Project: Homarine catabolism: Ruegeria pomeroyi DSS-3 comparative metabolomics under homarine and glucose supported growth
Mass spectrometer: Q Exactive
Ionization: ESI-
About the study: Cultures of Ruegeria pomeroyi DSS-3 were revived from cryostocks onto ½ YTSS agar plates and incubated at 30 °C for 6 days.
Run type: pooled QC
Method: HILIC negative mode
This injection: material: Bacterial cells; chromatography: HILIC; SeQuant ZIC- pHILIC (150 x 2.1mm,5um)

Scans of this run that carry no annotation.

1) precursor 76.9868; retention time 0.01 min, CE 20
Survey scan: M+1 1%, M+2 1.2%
mz;int %
59.9841;100
76.9868;4

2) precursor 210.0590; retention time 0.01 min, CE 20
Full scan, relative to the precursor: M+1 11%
mz;int %
63.9612;11
64.9690;7
141.0005;17
146.0965;1
156.0120;1
210.0589;100

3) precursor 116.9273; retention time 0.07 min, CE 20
mz;int %
73.0283;2
90.0085;1
99.9246;25
116.9273;100

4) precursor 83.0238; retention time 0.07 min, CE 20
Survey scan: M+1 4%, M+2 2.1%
mz;int %
65.0133;5
65.9973;2
68.0004;2
83.0238;100

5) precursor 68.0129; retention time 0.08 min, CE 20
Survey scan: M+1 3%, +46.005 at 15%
mz;int %
50.0024;52
65.9973;5
68.0129;100

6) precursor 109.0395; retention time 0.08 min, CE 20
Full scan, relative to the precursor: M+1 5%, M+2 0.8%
mz;int %
65.0133;61
67.0291;100
103.0265;43
103.0480;51
109.0396;71

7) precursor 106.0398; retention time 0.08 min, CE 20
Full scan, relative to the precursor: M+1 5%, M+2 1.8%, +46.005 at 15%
mz;int %
54.4061;83
58.3201;100
60.6680;95
78.8583;94
92.8046;95

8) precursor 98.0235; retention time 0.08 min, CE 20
mz;int %
57.7762;6
62.7542;7
68.7916;6
79.0577;6
98.0235;100

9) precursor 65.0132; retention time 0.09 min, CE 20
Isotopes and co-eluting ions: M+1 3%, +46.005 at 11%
mz;int %
64.0055;4
65.0133;100

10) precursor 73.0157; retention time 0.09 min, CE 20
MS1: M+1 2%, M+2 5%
mz;int %
53.1631;5
57.9922;19
60.1485;5
62.7250;5
73.0157;100

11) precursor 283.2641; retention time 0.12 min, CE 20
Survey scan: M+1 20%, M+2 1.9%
mz;int %
283.2640;100

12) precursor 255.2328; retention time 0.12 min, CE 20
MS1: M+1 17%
mz;int %
255.2327;100

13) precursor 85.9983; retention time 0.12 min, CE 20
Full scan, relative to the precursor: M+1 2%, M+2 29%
mz;int %
51.1276;3
85.9983;100

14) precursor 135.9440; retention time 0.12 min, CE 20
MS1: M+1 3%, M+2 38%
mz;int %
109.9408;100
135.9440;47

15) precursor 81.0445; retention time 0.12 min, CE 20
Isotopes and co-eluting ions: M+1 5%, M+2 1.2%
mz;int %
62.0704;1
62.9765;1
64.0180;7
64.9298;1
65.0133;32
76.9704;1
81.0446;100

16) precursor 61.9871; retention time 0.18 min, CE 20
mz;int %
61.9871;100
61.9951;13

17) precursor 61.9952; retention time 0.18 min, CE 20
mz;int %
61.9871;100
61.9951;14

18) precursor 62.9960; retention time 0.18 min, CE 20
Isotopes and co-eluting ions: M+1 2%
mz;int %
62.9961;100

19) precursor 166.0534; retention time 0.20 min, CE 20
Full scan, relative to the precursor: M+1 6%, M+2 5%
mz;int %
79.9561;25
80.9640;2
166.0535;100

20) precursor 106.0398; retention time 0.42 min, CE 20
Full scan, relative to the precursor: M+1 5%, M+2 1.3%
mz;int %
58.9520;1
64.0181;14
65.0133;17
79.0289;1
96.0125;1
106.0399;100

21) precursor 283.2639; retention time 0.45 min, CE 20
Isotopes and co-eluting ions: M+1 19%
mz;int %
216.8609;2
283.2641;100

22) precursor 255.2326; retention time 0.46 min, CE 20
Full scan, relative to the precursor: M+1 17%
mz;int %
217.4236;1
255.2327;100

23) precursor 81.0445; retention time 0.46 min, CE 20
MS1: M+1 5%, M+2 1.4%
mz;int %
61.0060;1
63.9962;1
64.0164;1
64.0180;9
65.0133;34
81.0446;100

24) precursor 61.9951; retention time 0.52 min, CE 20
mz;int %
61.9871;100
61.9952;21

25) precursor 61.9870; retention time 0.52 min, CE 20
mz;int %
61.9871;100
61.9952;22

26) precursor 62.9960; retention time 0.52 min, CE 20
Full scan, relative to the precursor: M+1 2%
mz;int %
52.0322;1
55.0738;1
62.9961;100

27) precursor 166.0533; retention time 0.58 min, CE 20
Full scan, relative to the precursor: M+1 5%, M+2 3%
mz;int %
79.9561;24
80.9640;2
124.0505;1
166.0535;100

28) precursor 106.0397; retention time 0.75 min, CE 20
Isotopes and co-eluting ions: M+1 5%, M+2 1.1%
mz;int %
64.0180;16
65.0133;18
79.0289;1
103.0354;1
106.0398;100

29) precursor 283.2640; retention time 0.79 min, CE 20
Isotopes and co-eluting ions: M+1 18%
mz;int %
216.8505;2
283.2642;100

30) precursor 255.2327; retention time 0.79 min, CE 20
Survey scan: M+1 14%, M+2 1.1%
mz;int %
217.4229;2
255.2328;100

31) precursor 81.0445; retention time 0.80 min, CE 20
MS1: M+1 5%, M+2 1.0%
mz;int %
52.0659;1
64.0180;9
65.0133;35
81.0446;100

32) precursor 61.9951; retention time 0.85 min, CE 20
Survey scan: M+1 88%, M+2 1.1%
mz;int %
61.9871;100
61.9952;23

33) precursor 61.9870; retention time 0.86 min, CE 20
mz;int %
61.9871;100
61.9952;23

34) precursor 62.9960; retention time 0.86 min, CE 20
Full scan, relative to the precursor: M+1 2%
mz;int %
60.9337;1
60.9438;1
62.9961;100

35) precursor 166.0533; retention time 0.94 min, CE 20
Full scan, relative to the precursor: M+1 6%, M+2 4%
mz;int %
79.9561;24
80.9639;2
166.0534;100

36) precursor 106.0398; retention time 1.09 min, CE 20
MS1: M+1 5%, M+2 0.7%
mz;int %
64.0181;15
65.0133;19
75.8988;1
79.0290;1
88.0830;1
95.9999;1
106.0398;100

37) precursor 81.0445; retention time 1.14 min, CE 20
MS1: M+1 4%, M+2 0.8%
mz;int %
61.0877;1
64.0181;9
65.0133;33
81.0446;100

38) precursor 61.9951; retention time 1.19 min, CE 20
mz;int %
61.9871;100
61.9952;22

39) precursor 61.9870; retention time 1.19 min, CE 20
mz;int %
61.9871;100
61.9952;22

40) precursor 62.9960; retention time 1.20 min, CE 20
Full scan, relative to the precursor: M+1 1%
mz;int %
62.9961;100

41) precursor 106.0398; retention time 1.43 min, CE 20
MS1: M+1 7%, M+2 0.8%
mz;int %
52.9701;1
58.9408;1
64.0180;15
65.0133;19
79.0290;1
106.0399;100

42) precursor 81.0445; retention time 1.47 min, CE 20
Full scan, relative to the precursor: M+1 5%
mz;int %
64.0180;8
65.0133;34
81.0446;100

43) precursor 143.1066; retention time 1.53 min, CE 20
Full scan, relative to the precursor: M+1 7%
mz;int %
62.9230;2
62.9684;2
63.0395;2
119.1200;3
120.1338;2
123.8964;2
143.1067;100

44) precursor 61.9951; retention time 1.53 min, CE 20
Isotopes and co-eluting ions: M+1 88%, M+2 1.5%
mz;int %
61.9871;100
61.9951;22

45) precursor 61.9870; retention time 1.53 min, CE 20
mz;int %
61.9871;100
61.9951;22

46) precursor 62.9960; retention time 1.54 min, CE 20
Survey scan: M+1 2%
mz;int %
50.0167;1
62.9961;100

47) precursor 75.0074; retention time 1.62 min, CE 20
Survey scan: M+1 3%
mz;int %
58.6346;14
59.9660;41
61.0725;13
62.4878;14
63.6587;14
67.2756;14
70.4094;15
70.5424;13
73.0731;15
75.0075;100

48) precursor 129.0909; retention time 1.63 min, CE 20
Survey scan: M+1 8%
mz;int %
56.9892;3
75.9000;3
101.8888;3
123.8943;3
129.0910;100

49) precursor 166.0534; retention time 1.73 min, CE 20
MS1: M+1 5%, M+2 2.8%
mz;int %
79.9561;25
80.9638;3
150.0077;1
166.0535;100

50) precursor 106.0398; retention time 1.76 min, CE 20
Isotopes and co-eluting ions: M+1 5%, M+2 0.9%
mz;int %
59.9827;1
64.0180;17
65.0133;19
77.8917;1
106.0398;100

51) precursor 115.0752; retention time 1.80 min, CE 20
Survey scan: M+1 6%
mz;int %
67.8823;2
71.0489;2
104.0317;2
115.0752;100

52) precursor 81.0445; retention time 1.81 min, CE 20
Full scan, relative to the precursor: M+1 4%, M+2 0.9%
mz;int %
64.0180;11
65.0133;33
69.0567;1
81.0446;100

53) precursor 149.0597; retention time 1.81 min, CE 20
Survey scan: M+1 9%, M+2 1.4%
mz;int %
51.9279;4
54.9125;3
99.9669;4
105.0698;100
106.0399;4
149.0598;81

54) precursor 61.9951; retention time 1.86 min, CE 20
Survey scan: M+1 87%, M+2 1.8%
mz;int %
61.9871;100
61.9952;23

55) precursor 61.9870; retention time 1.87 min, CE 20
mz;int %
61.9871;100
61.9951;22

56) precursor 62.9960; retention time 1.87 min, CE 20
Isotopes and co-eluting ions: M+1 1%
mz;int %
50.0393;1
52.0725;1
56.0550;1
62.9961;100

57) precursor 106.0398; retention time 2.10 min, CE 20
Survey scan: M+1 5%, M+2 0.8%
mz;int %
52.9149;1
64.0180;14
65.0133;22
66.9765;1
79.0289;1
106.0398;100

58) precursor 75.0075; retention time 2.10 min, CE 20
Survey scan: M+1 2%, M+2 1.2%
mz;int %
52.2637;12
59.9661;22
60.5145;13
65.2872;11
65.5222;14
70.1505;11
75.0075;100

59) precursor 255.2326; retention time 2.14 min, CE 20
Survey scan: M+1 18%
mz;int %
214.0484;1
217.4140;3
255.2327;100

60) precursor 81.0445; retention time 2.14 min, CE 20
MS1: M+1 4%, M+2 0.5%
mz;int %
64.0180;9
65.0133;33
65.9941;1
66.0467;1
72.0228;1
81.0445;100

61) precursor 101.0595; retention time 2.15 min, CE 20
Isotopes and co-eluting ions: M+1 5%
mz;int %
72.0994;2
84.9499;3
101.0596;100

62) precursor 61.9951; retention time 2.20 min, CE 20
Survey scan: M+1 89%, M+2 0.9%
mz;int %
61.9871;100
61.9952;24

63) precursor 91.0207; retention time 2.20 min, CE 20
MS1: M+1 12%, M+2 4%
mz;int %
59.9661;9
74.9895;100
75.9610;2
91.0208;9

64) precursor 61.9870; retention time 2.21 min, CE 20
mz;int %
61.9871;100
61.9951;23

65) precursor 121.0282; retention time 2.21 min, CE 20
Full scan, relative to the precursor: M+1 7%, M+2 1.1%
mz;int %
53.8927;3
65.9972;3
77.9752;3
78.9569;3
121.0283;100

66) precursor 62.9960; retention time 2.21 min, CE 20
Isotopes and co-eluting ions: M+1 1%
mz;int %
56.0684;1
60.9918;1
62.9961;100

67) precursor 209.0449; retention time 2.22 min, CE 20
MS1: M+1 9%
mz;int %
121.0284;100
209.0450;16

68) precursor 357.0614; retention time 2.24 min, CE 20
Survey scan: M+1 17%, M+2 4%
mz;int %
121.0283;100
181.0650;3
219.9633;4
225.0550;11
313.0717;18
357.0616;59

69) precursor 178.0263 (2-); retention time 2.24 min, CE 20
mz;int %
120.0204;100
123.8260;4
123.8949;4
136.0158;14
136.0505;4
137.0238;5
152.0107;12
184.0526;6
196.0526;6
284.0689;20

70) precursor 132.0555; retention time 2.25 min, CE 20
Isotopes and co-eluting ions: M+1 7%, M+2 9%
mz;int %
67.0289;79
75.0588;13
76.8763;16
81.0447;16
91.0289;100
105.0445;25
112.0874;14
132.0556;72

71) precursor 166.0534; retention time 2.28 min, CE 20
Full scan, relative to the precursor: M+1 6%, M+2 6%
mz;int %
79.9561;24
80.9640;2
123.8912;1
124.0503;1
136.0695;1
166.0535;100

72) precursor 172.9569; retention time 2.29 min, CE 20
mz;int %
154.9464;100
172.9571;10

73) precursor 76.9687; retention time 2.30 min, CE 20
mz;int %
59.9661;4
76.9688;100

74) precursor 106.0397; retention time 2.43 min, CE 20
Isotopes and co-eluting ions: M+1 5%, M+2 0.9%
mz;int %
63.0798;1
64.0180;14
65.0133;19
73.0957;1
79.0288;2
106.0398;100

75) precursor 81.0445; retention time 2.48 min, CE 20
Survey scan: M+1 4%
mz;int %
61.0837;1
64.0180;8
65.0133;32
81.0446;100

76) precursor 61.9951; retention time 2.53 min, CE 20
mz;int %
61.9871;100
61.9951;22

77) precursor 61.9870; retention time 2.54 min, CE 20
mz;int %
61.9871;100
61.9951;22

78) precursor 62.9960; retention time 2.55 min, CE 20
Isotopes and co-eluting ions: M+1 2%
mz;int %
62.9961;100

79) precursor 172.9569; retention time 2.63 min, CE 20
mz;int %
154.9464;100
172.9570;10

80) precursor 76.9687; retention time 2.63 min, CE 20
mz;int %
59.9660;3
76.9688;100

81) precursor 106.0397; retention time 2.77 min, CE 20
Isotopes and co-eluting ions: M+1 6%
mz;int %
64.0180;16
65.0133;21
66.9662;1
106.0398;100

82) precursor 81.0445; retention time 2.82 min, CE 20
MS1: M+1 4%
mz;int %
64.0181;8
65.0133;35
70.0092;1
81.0446;100

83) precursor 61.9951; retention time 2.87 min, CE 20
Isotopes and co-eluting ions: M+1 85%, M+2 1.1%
mz;int %
61.9871;100
61.9951;22

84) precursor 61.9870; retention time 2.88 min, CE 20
mz;int %
61.9871;100
61.9952;23

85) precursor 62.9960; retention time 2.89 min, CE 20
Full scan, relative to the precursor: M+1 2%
mz;int %
62.9961;100

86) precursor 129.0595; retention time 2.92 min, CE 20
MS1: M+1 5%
mz;int %
95.8850;3
103.1095;4
123.8479;5
125.9041;3
129.0596;100

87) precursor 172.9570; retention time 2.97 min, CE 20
mz;int %
154.9464;100
172.9570;11

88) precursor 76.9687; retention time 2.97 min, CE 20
mz;int %
59.9660;4
76.9688;100

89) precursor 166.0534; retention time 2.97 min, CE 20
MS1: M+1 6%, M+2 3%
mz;int %
79.9561;25
80.9640;2
90.0084;1
123.8893;1
166.0534;100

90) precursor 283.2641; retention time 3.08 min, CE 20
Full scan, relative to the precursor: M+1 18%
mz;int %
50.0212;1
224.6257;1
232.9964;1
283.2641;100

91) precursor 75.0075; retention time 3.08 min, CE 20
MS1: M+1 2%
mz;int %
52.0920;14
58.7068;14
59.9661;32
68.3278;17
68.7259;14
69.1992;15
73.4447;13
75.0075;100

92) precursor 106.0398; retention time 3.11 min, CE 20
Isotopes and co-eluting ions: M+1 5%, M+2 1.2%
mz;int %
51.9902;1
64.0180;15
65.0133;17
106.0398;100

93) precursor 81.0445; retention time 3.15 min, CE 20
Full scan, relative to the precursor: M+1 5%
mz;int %
64.0180;8
65.0133;31
78.1131;1
81.0446;100

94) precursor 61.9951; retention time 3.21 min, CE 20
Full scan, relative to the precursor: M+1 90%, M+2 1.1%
mz;int %
61.9871;100
61.9951;23

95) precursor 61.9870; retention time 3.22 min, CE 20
mz;int %
61.9871;100
61.9952;22

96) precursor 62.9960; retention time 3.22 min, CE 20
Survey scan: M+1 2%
mz;int %
62.9961;100

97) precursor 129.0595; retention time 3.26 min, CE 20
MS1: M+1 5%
mz;int %
52.1437;2
62.3403;2
64.8809;2
70.1598;2
123.8221;2
123.8441;3
129.0596;100

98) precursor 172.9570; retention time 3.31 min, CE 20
mz;int %
154.9464;100
172.9571;10

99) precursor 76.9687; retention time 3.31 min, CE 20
mz;int %
59.9661;4
76.9688;100

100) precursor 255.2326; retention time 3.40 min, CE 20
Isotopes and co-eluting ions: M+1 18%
mz;int %
217.4068;3
255.2327;100
